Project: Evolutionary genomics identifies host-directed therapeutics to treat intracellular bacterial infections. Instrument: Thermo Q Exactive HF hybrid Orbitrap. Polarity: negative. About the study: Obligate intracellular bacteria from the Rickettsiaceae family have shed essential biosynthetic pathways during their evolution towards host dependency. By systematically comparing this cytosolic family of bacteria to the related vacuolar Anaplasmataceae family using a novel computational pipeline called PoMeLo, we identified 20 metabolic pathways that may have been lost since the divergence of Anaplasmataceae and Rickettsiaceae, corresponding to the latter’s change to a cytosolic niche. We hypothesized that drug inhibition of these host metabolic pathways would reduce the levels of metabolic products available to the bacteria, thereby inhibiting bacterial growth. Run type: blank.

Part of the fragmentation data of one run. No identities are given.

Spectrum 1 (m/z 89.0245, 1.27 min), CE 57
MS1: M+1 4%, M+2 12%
LARGE [40-100%]: 89.0244
SMALL [0-10%]: 71.0141

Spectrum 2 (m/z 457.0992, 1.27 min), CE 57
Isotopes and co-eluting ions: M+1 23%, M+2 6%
LARGE [40-100%]: 311.1689
MEDIUM [10-40%]: 183.0120 119.0502
SMALL [0-10%]: 79.9574 413.1081 457.0966

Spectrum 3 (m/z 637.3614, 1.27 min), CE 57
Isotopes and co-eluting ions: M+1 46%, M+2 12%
LARGE [40-100%]: 325.1841 311.1685
MEDIUM [10-40%]: 183.0117 119.0505 79.9573
SMALL [0-10%]: 325.1435 182.8268 80.8713 229.9221

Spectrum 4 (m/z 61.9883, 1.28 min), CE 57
LARGE [40-100%]: 61.9883
SMALL [0-10%]: 54.9423

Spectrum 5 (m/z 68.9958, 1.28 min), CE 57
LARGE [40-100%]: 68.9958

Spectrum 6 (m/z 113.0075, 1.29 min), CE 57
LARGE [40-100%]: 68.9958

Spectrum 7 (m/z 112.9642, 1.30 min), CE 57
LARGE [40-100%]: 68.9958

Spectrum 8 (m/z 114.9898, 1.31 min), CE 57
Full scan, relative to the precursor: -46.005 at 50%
LARGE [40-100%]: 68.9958
SMALL [0-10%]: 69.9991 71.0502

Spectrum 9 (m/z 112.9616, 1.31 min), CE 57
LARGE [40-100%]: 68.9958

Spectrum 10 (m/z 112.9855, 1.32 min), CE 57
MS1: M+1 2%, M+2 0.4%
LARGE [40-100%]: 68.9958
SMALL [0-10%]: 112.9856

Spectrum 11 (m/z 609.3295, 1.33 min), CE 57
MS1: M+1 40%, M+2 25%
LARGE [40-100%]: 297.1520 311.1694
MEDIUM [10-40%]: 183.0123 575.6456 216.0119

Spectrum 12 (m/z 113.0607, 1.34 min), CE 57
LARGE [40-100%]: 68.9958

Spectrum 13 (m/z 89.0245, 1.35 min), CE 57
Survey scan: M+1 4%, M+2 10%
LARGE [40-100%]: 89.0244
SMALL [0-10%]: 58.4047

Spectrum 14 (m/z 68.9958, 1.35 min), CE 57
LARGE [40-100%]: 68.9957

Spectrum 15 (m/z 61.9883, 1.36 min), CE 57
LARGE [40-100%]: 61.9883

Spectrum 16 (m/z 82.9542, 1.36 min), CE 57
LARGE [40-100%]: 82.9542
MEDIUM [10-40%]: 66.9592

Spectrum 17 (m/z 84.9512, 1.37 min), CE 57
LARGE [40-100%]: 84.9512
MEDIUM [10-40%]: 68.9563

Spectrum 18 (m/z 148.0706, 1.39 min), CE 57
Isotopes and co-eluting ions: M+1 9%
LARGE [40-100%]: 148.0706
SMALL [0-10%]: 65.9985 120.0757 102.0348

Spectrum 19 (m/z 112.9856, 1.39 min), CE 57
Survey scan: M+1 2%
LARGE [40-100%]: 68.9958
SMALL [0-10%]: 112.9859

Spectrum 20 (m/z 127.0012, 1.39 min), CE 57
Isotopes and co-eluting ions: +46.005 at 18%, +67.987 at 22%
LARGE [40-100%]: 118.4383 123.7476 104.9139 63.0034 67.4817

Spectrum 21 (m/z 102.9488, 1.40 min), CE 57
LARGE [40-100%]: 87.9251
MEDIUM [10-40%]: 94.9868 96.6412 57.2270

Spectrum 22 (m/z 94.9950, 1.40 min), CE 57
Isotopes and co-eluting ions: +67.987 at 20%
LARGE [40-100%]: 94.9948
MEDIUM [10-40%]: 67.0300
SMALL [0-10%]: 75.8377 66.1811

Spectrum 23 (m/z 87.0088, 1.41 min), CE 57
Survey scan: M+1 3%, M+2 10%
LARGE [40-100%]: 87.0087
MEDIUM [10-40%]: 57.2978

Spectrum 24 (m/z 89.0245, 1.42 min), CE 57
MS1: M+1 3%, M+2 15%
LARGE [40-100%]: 89.0244
SMALL [0-10%]: 59.0137

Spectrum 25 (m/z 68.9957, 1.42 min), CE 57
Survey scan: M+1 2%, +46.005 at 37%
LARGE [40-100%]: 68.9957
SMALL [0-10%]: 51.2767 53.0802 55.6986 59.8585

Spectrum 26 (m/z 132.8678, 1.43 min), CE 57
LARGE [40-100%]: 132.8679
SMALL [0-10%]: 102.8492 123.7511 80.6569 70.6617 120.5892 53.6936

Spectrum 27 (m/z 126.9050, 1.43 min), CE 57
LARGE [40-100%]: 126.9049
SMALL [0-10%]: 88.1189 88.5796

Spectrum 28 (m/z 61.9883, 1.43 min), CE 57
LARGE [40-100%]: 61.9883

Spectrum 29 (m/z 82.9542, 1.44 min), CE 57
LARGE [40-100%]: 82.9542
MEDIUM [10-40%]: 66.9591

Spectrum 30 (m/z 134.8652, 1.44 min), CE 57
LARGE [40-100%]: 134.8653
SMALL [0-10%]: 52.4893 62.4861 86.4885

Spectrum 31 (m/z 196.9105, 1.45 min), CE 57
LARGE [40-100%]: 126.9049
SMALL [0-10%]: 196.9106 61.9882 150.9145 104.9202 94.9951 152.8933 55.0277 72.9451 145.9605 86.9371

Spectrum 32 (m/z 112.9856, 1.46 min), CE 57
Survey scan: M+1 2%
LARGE [40-100%]: 68.9957
SMALL [0-10%]: 112.9853

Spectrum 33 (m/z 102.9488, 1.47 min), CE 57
LARGE [40-100%]: 87.9252
MEDIUM [10-40%]: 81.2309 82.0316 59.3081 95.6765 80.4281

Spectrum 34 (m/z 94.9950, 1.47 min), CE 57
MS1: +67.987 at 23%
LARGE [40-100%]: 94.9951
MEDIUM [10-40%]: 76.9698 75.8008 62.6452 71.7560
SMALL [0-10%]: 80.5615

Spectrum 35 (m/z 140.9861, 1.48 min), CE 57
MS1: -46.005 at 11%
LARGE [40-100%]: 71.4803 97.5463 71.5459 58.6590 65.7400

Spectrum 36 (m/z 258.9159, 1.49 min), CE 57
LARGE [40-100%]: 214.9260 238.9930

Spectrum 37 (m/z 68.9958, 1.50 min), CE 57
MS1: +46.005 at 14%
LARGE [40-100%]: 68.9957
SMALL [0-10%]: 65.8219 53.4523 64.2634

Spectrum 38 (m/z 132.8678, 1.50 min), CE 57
LARGE [40-100%]: 132.8679
SMALL [0-10%]: 114.8714

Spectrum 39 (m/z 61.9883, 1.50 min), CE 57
LARGE [40-100%]: 61.9883

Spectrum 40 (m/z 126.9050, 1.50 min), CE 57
LARGE [40-100%]: 126.9050
SMALL [0-10%]: 93.5826 52.3836 55.2774 88.6360

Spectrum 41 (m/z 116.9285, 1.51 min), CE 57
LARGE [40-100%]: 116.9284 99.9258
MEDIUM [10-40%]: 59.0137
SMALL [0-10%]: 73.0294

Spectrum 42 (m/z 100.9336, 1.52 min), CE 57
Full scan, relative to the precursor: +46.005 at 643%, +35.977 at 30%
LARGE [40-100%]: 57.0344 100.9332 71.9051

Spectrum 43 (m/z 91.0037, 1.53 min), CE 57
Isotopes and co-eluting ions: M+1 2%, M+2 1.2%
LARGE [40-100%]: 83.6326

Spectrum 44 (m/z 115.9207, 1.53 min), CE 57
LARGE [40-100%]: 115.9207 99.9258
MEDIUM [10-40%]: 64.6087
SMALL [0-10%]: 57.5425 96.3236 85.9148 59.7062 66.1256

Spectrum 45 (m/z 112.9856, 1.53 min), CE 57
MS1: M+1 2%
LARGE [40-100%]: 68.9958
SMALL [0-10%]: 112.9857

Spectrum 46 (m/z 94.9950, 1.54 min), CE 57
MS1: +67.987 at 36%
LARGE [40-100%]: 94.9950
MEDIUM [10-40%]: 74.0631

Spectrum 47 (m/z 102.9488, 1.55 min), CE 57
LARGE [40-100%]: 87.9254
MEDIUM [10-40%]: 88.2073 90.6329 68.8677 52.6989 73.2639 90.6411 90.4021 84.9488 51.6376 59.9557

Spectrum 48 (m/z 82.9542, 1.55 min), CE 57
LARGE [40-100%]: 82.9542
MEDIUM [10-40%]: 66.9591
SMALL [0-10%]: 52.9875

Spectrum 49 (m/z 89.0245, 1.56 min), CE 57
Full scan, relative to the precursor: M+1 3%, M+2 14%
LARGE [40-100%]: 89.0244

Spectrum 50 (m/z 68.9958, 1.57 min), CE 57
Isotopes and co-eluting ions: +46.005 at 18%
LARGE [40-100%]: 68.9958
SMALL [0-10%]: 51.1098 59.0075

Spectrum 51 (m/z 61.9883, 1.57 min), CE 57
LARGE [40-100%]: 61.9883

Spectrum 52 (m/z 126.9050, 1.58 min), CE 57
LARGE [40-100%]: 126.9050
SMALL [0-10%]: 75.9864 55.1575 74.8575

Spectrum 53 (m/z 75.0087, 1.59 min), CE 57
LARGE [40-100%]: 75.0087
SMALL [0-10%]: 67.4204

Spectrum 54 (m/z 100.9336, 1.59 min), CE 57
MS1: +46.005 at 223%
LARGE [40-100%]: 100.9336 57.0346
MEDIUM [10-40%]: 52.0376

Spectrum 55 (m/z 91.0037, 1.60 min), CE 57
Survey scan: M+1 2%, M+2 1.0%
LARGE [40-100%]: 58.2916

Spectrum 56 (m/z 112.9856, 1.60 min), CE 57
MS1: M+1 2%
LARGE [40-100%]: 68.9957
SMALL [0-10%]: 112.9856

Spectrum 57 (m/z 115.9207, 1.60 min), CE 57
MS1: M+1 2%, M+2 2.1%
LARGE [40-100%]: 115.9205 99.9258
SMALL [0-10%]: 109.1023 90.9223

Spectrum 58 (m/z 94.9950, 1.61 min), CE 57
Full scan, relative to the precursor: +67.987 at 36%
LARGE [40-100%]: 94.9950
MEDIUM [10-40%]: 76.9700 67.0303

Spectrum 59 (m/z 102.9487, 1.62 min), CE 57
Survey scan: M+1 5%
LARGE [40-100%]: 87.9254 89.8109 87.1158

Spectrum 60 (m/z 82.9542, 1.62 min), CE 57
LARGE [40-100%]: 82.9541
MEDIUM [10-40%]: 66.9592

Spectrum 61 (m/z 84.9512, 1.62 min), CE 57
LARGE [40-100%]: 84.9512
SMALL [0-10%]: 68.9563 64.2423

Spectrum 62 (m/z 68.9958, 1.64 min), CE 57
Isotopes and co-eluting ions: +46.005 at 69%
LARGE [40-100%]: 68.9957
SMALL [0-10%]: 64.4570

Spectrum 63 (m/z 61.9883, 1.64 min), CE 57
LARGE [40-100%]: 61.9882
